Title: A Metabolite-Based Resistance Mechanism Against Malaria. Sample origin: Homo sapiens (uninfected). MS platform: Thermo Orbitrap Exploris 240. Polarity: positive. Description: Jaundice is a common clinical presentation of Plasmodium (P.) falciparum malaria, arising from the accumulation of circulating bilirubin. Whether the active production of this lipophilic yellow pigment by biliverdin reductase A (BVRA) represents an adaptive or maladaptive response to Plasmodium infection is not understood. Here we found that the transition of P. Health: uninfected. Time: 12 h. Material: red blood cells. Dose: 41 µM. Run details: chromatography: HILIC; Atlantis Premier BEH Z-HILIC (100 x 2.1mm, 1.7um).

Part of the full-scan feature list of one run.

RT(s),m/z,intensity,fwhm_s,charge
343,166.0836,4.6e5,17,1
343,144.1107,1.3e5,8,-
343,84.0805,9.9e4,6,-
343,144.0787,9.1e4,11,-
343,760.2732,5.5e4,21,-
343,275.1962,5.4e4,10,-
344,144.1084,2.0e5,14,-
344,176.1323,5.3e4,15,-
345,329.2067,2.5e5,10,1
346,374.3008,5.7e4,10,-
346,111.0915,5.0e5,5,-
346,277.1044,1.4e5,50,-
347,76.0756,9.2e4,16,-
347,178.0860,7.9e4,13,-
349,156.0419,5.4e5,4,-
349,195.1225,3.5e5,7,-
349,194.1173,3.2e5,12,-
350,187.1156,1.1e5,16,-
350,178.1322,5.7e4,17,-
351,261.1806,3.4e5,15,-
353,118.0832,5.8e5,3,-
353,111.0915,5.6e5,8,-
353,184.1330,4.9e5,5,-
353,118.0799,1.5e5,4,-
353,118.1031,8.1e4,4,-
353,265.0347,5.2e4,12,-
354,145.1055,5.4e5,5,-
355,226.1435,1.0e5,16,1
355,190.0894,6.9e4,11,-
356,164.1279,1.0e5,15,-
359,162.1235,6.0e5,14,-
359,158.0400,8.6e4,19,-
359,224.1126,5.3e4,17,-
360,118.0690,1.5e5,7,-
360,72.0807,1.1e5,29,-
361,76.0392,1.5e5,58,-
361,157.0453,7.0e4,20,-
361,794.2410,6.6e4,8,-
362,150.0581,5.4e5,4,-
362,140.0680,2.7e5,19,-
362,171.1490,2.3e5,11,-
362,273.1208,2.0e5,12,-
362,508.0023,1.5e5,18,-
362,229.1618,7.6e4,10,-
363,257.1469,2.6e5,12,-
363,346.2332,2.3e5,14,1
363,230.1859,6.6e4,8,-
364,119.0830,4.4e5,18,-
364,193.0200,5.6e4,4,-
364,188.1205,5.5e4,7,-
365,118.0923,2.3e5,12,-
365,296.0833,5.5e4,12,-
366,358.2332,2.0e5,12,1
366,72.0807,1.2e5,6,-
367,120.0909,4.4e5,5,1
367,305.2067,1.8e5,8,1
367,118.0961,9.1e4,5,-
368,195.1225,4.2e5,4,-
368,118.0909,2.1e5,11,-
368,218.1384,7.5e4,15,-
368,70.0649,5.3e4,4,-
369,118.0904,2.2e5,16,-
369,224.1278,5.3e4,12,-
370,177.1343,4.2e5,8,1
370,113.1072,2.3e5,33,-
370,188.1333,2.1e5,10,-
370,188.1213,1.8e5,4,-
370,72.0806,1.4e5,4,-
370,166.0860,1.0e5,6,-
370,188.1375,5.7e4,7,-
370,88.0755,1.9e5,34,-
371,195.1226,3.6e5,78,-
371,130.1588,2.8e5,38,-
371,241.1455,8.2e4,13,-
371,160.0966,6.2e4,9,-
372,383.1379,5.5e5,10,1
372,494.8111,3.2e5,6,-
372,193.0201,2.6e5,11,1
372,176.1223,6.5e4,6,-
372,492.8158,5.3e4,6,-
373,150.1122,5.4e5,5,-
373,171.1490,2.4e5,19,-
373,188.1234,1.6e5,6,-
373,60.0555,1.2e5,8,-
373,174.1122,7.6e4,6,-
374,192.1228,3.5e5,36,-
374,104.0527,1.7e5,10,-
374,208.0999,1.3e5,9,-
374,162.0759,9.1e4,14,-
374,155.0686,8.5e4,11,-
374,707.4899,6.5e4,13,1
375,190.1435,3.7e5,10,1
375,133.0316,3.2e5,12,-
375,170.1174,3.1e5,12,1
375,203.2227,1.6e5,12,-
375,278.1165,1.4e5,10,1
375,138.0484,1.1e5,11,-
375,158.0677,1.1e5,10,-
375,109.0631,6.7e4,9,-
375,254.1747,5.8e4,9,-
